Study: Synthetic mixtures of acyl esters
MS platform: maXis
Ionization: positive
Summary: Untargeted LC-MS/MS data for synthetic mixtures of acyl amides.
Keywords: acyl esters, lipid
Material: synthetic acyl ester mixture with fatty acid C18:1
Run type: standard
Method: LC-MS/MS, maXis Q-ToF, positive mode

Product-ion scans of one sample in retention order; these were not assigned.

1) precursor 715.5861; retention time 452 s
145.101 ... 34 | 147.115 ... 22 | 159.114 ... 32 | 161.135 ... 39 | 175.147 ... 26 | 199.149 ... 54 | 211.149 ... 42 | 213.163 ... 61 | 214.168 ... 33 | 215.179 ... 29 | 227.141 ... 23 | 227.180 ... 34 | 228.181 ... 22 | 241.198 ... 38 | 245.153 ... 214 | 249.189 ... 20 | 255.209 ... 23 | 259.172 ... 41 | 287.193 ... 25 | 309.265 ... 26 | 319.239 ... 56 | 320.249 ... 25 | 337.254 ... 203 | 338.255 ... 67 | 355.262 ... 447 | 356.266 ... 71 | 373.272 ... 31 | 397.310 ... 999 | 398.315 ... 285 | 399.317 ... 61 | 415.318 ... 73

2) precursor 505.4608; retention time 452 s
156.139 ... 32 | 205.195 ... 23 | 226.217 ... 999 | 227.218 ... 142 | 244.226 ... 135 | 265.249 ... 34 | 461.357 ... 32 | 487.452 ... 43 | 488.455 ... 34 | 503.404 ... 460 | 505.466 ... 35

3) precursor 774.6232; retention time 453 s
145.100 ... 21 | 227.173 ... 23 | 245.154 ... 121 | 289.220 ... 42 | 304.237 ... 24 | 319.242 ... 81 | 337.250 ... 146 | 338.254 ... 40 | 355.262 ... 225 | 356.269 ... 87 | 357.267 ... 30 | 397.310 ... 999 | 398.313 ... 234 | 415.320 ... 114

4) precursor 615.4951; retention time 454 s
287.005 ... 7 | 333.241 ... 11 | 335.217 ... 10 | 356.073 ... 8 | 357.068 ... 10 | 358.066 ... 8 | 369.185 ... 9 | 376.287 ... 9 | 503.405 ... 17 | 573.451 ... 80 | 574.455 ... 25 | 575.450 ... 10 | 615.496 ... 999

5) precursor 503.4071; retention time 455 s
191.070 ... 11 | 221.151 ... 22 | 226.214 ... 53 | 265.248 ... 8 | 461.358 ... 39 | 462.366 ... 19 | 501.253 ... 9 | 501.377 ... 203 | 503.407 ... 999

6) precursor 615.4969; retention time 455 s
149.045 ... 49 | 150.045 ... 15 | 155.107 ... 14 | 167.055 ... 30 | 221.081 ... 26 | 223.086 ... 27 | 239.094 ... 59 | 240.098 ... 33 | 241.093 ... 28 | 266.998 ... 27 | 268.994 ... 17 | 281.048 ... 16 | 283.048 ... 19 | 285.012 ... 35 | 286.008 ... 29 | 287.007 ... 51 | 299.060 ... 41 | 300.063 ... 39 | 301.060 ... 43 | 302.061 ... 18 | 335.221 ... 18 | 355.070 ... 66 | 356.069 ... 70 | 357.070 ... 108 | 358.069 ... 59 | 359.071 ... 31 | 376.282 ... 27 | 402.981 ... 17 | 403.974 ... 20 | 417.031 ... 15 | 420.989 ... 23 | 503.401 ... 18 | 573.448 ... 83 | 574.451 ... 44 | 613.532 ... 18 | 615.496 ... 999

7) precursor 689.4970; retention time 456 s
251.125 ... 53 | 252.129 ... 13 | 293.172 ... 308 | 294.175 ... 38 | 295.172 ... 8 | 365.191 ... 30 | 366.195 ... 10 | 373.270 ... 14 | 407.240 ... 167 | 408.241 ... 33 | 409.247 ... 8 | 411.273 ... 9 | 419.314 ... 57 | 420.315 ... 21 | 533.380 ... 152 | 534.384 ... 48 | 535.390 ... 10 | 615.488 ... 11 | 647.446 ... 44 | 648.446 ... 17 | 653.513 ... 7 | 657.503 ... 8 | 687.555 ... 7 | 689.496 ... 999

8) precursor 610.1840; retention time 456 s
147.065 ... 54 | 149.045 ... 129 | 167.055 ... 161 | 221.084 ... 179 | 222.085 ... 44 | 225.042 ... 58 | 239.095 ... 371 | 240.096 ... 86 | 266.998 ... 83 | 267.999 ... 32 | 281.050 ... 133 | 282.050 ... 30 | 285.010 ... 345 | 286.010 ... 87 | 287.007 ... 42 | 299.061 ... 372 | 300.063 ... 77 | 301.061 ... 67 | 326.965 ... 28 | 344.977 ... 56 | 355.070 ... 999 | 356.071 ... 316 | 357.068 ... 165 | 358.070 ... 32 | 359.029 ... 26 | 373.080 ... 29 | 374.079 ... 31 | 400.985 ... 91 | 401.986 ... 39 | 402.981 ... 26 | 415.037 ... 93 | 416.039 ... 32 | 418.995 ... 147 | 420.992 ... 32 | 489.054 ... 29 | 607.489 ... 49

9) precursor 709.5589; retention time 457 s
237.104 ... 35 | 641.503 ... 35 | 706.479 ... 87 | 706.570 ... 67 | 706.825 ... 35 | 707.487 ... 396 | 707.544 ... 435 | 709.558 ... 999

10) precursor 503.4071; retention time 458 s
197.076 ... 24 | 237.108 ... 21 | 501.271 ... 26 | 501.376 ... 621 | 503.407 ... 999

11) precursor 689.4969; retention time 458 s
166.084 ... 20 | 181.084 ... 31 | 195.101 ... 22 | 197.075 ... 23 | 251.127 ... 87 | 253.140 ... 28 | 293.173 ... 247 | 294.174 ... 19 | 335.157 ... 20 | 365.190 ... 32 | 373.268 ... 27 | 407.241 ... 170 | 408.251 ... 26 | 419.312 ... 71 | 420.313 ... 19 | 491.369 ... 31 | 533.380 ... 124 | 534.387 ... 49 | 561.408 ... 19 | 615.501 ... 53 | 647.443 ... 54 | 648.449 ... 31 | 651.488 ... 37 | 653.520 ... 25 | 655.514 ... 20 | 657.501 ... 24 | 687.354 ... 21 | 687.488 ... 43 | 687.583 ... 29 | 689.496 ... 999

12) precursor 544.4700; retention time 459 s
181.083 ... 51 | 195.098 ... 23 | 211.089 ... 19 | 240.230 ... 119 | 241.235 ... 22 | 251.125 ... 21 | 253.139 ... 26 | 262.212 ... 137 | 263.217 ... 35 | 268.261 ... 21 | 542.465 ... 20 | 544.470 ... 999

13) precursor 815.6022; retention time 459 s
179.098 ... 6 | 195.098 ... 6 | 209.075 ... 5 | 253.105 ... 7 | 295.154 ... 6 | 309.276 ... 6 | 310.283 ... 7 | 547.438 ... 6 | 811.639 ... 6 | 812.620 ... 17 | 812.701 ... 6 | 813.616 ... 10 | 813.701 ... 15 | 815.600 ... 999

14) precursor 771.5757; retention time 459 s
221.117 ... 6 | 769.592 ... 7 | 769.650 ... 6 | 771.576 ... 999

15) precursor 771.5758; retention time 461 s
771.574 ... 999

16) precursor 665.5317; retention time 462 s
179.106 ... 37 | 195.135 ... 43 | 208.138 ... 36 | 237.106 ... 34 | 249.148 ... 114 | 263.161 ... 370 | 264.166 ... 86 | 277.140 ... 37 | 277.178 ... 361 | 307.154 ... 36 | 309.202 ... 41 | 361.277 ... 67 | 375.287 ... 83 | 376.293 ... 31 | 381.260 ... 92 | 383.139 ... 53 | 395.276 ... 31 | 437.323 ... 36 | 439.203 ... 43 | 447.347 ... 34 | 475.370 ... 59 | 495.264 ... 139 | 496.272 ... 67 | 551.326 ... 88 | 575.469 ... 38 | 607.390 ... 88 | 629.507 ... 53 | 662.490 ... 66 | 662.548 ... 103 | 663.380 ... 36 | 663.464 ... 715 | 663.519 ... 929 | 665.531 ... 999

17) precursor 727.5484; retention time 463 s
211.148 ... 9 | 213.164 ... 12 | 227.142 ... 17 | 319.242 ... 13 | 337.253 ... 49 | 338.259 ... 11 | 411.327 ... 194 | 412.328 ... 49 | 429.339 ... 12 | 552.329 ... 10 | 553.336 ... 16 | 608.389 ... 11 | 609.395 ... 17 | 665.468 ... 11 | 685.436 ... 425 | 686.439 ... 209 | 687.445 ... 43 | 688.444 ... 10 | 727.549 ... 999

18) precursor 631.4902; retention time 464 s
329.156 ... 11 | 349.235 ... 115 | 350.232 ... 20 | 419.314 ... 50 | 447.341 ... 32 | 461.361 ... 39 | 462.367 ... 20 | 475.375 ... 64 | 476.380 ... 31 | 489.388 ... 89 | 490.393 ... 12 | 628.505 ... 55 | 629.425 ... 11 | 629.511 ... 221 | 631.490 ... 999

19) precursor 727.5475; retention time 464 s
199.147 ... 11 | 211.150 ... 14 | 213.163 ... 11 | 227.179 ... 13 | 319.242 ... 19 | 337.253 ... 38 | 338.252 ... 11 | 411.324 ... 196 | 412.330 ... 33 | 496.269 ... 28 | 497.273 ... 33 | 552.331 ... 36 | 553.336 ... 33 | 608.395 ... 21 | 609.397 ... 48 | 665.461 ... 39 | 685.434 ... 528 | 686.437 ... 253 | 687.440 ... 54 | 727.548 ... 999

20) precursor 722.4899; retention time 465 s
383.143 ... 23 | 439.203 ... 182 | 440.208 ... 43 | 495.265 ... 924 | 496.267 ... 294 | 497.271 ... 62 | 551.328 ... 999 | 552.332 ... 333 | 553.333 ... 54 | 607.391 ... 805 | 608.394 ... 373 | 609.397 ... 77 | 663.454 ... 567 | 664.457 ... 254 | 665.461 ... 61 | 685.435 ... 357 | 686.435 ... 79

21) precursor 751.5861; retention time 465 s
411.201 ... 39 | 469.329 ... 971 | 470.288 ... 43 | 470.333 ... 203 | 471.341 ... 44 | 487.342 ... 117 | 748.536 ... 37 | 751.582 ... 999

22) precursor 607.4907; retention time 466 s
237.147 ... 112 | 251.164 ... 91 | 337.297 ... 52 | 351.291 ... 80 | 605.424 ... 812 | 607.490 ... 999

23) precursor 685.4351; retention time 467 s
683.523 ... 136 | 685.434 ... 999

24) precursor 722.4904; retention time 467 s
147.117 ... 42 | 383.134 ... 41 | 439.204 ... 199 | 439.291 ... 36 | 440.206 ... 55 | 495.267 ... 999 | 496.271 ... 235 | 497.273 ... 72 | 551.329 ... 925 | 552.330 ... 361 | 553.348 ... 48 | 607.391 ... 854 | 608.395 ... 319 | 609.396 ... 136 | 663.453 ... 560 | 664.455 ... 185 | 665.462 ... 48 | 685.431 ... 181

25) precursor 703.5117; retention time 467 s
251.128 ... 53 | 307.187 ... 304 | 308.188 ... 62 | 419.312 ... 48 | 421.257 ... 174 | 422.261 ... 57 | 533.382 ... 131 | 534.382 ... 56 | 700.575 ... 72 | 701.535 ... 21 | 703.512 ... 999

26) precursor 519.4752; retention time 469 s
184.169 ... 65 | 240.231 ... 721 | 241.230 ... 50 | 258.246 ... 57 | 461.224 ... 49 | 476.383 ... 51 | 517.372 ... 555 | 517.423 ... 999

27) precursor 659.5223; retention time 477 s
181.085 ... 9 | 195.100 ... 12 | 197.078 ... 11 | 255.121 ... 15 | 329.155 ... 10 | 353.169 ... 11 | 376.278 ... 16 | 377.282 ... 11 | 379.282 ... 24 | 380.280 ... 9 | 402.299 ... 34 | 403.301 ... 10 | 495.270 ... 11 | 545.454 ... 305 | 546.455 ... 111 | 547.452 ... 15 | 551.329 ... 13 | 656.528 ... 80 | 657.312 ... 11 | 657.528 ... 69 | 659.521 ... 999

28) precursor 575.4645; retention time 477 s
181.085 ... 32 | 193.084 ... 56 | 209.081 ... 33 | 290.251 ... 38 | 293.209 ... 999 | 294.214 ... 163 | 295.223 ... 29 | 308.271 ... 361 | 309.271 ... 224 | 527.478 ... 29 | 572.496 ... 114 | 573.398 ... 76 | 573.498 ... 58

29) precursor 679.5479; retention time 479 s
149.133 ... 36 | 177.087 ... 46 | 195.094 ... 27 | 263.160 ... 104 | 295.228 ... 235 | 296.228 ... 57 | 309.144 ... 27 | 355.171 ... 29 | 359.256 ... 73 | 365.190 ... 27 | 377.265 ... 28 | 394.262 ... 37 | 395.275 ... 71 | 423.241 ... 30 | 447.273 ... 33 | 449.313 ... 28 | 489.383 ... 54 | 503.370 ... 28 | 517.417 ... 29 | 641.516 ... 65 | 642.516 ... 27 | 643.508 ... 52 | 644.540 ... 39 | 676.518 ... 34 | 676.565 ... 83 | 677.355 ... 46 | 677.532 ... 999 | 679.545 ... 330

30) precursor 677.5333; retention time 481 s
205.119 ... 28 | 249.145 ... 24 | 263.160 ... 21 | 277.212 ... 32 | 295.228 ... 200 | 296.234 ... 30 | 333.200 ... 22 | 335.226 ... 21 | 337.273 ... 29 | 353.233 ... 21 | 359.255 ... 67 | 361.272 ... 38 | 367.249 ... 31 | 379.246 ... 37 | 381.266 ... 33 | 391.284 ... 36 | 393.260 ... 53 | 395.272 ... 67 | 423.305 ... 23 | 449.326 ... 31 | 451.340 ... 30 | 465.346 ... 21 | 489.388 ... 39 | 503.399 ... 40 | 517.400 ... 24 | 641.511 ... 104 | 643.523 ... 37 | 644.525 ... 22 | 674.560 ... 123 | 675.370 ... 22 | 675.556 ... 102 | 677.534 ... 999
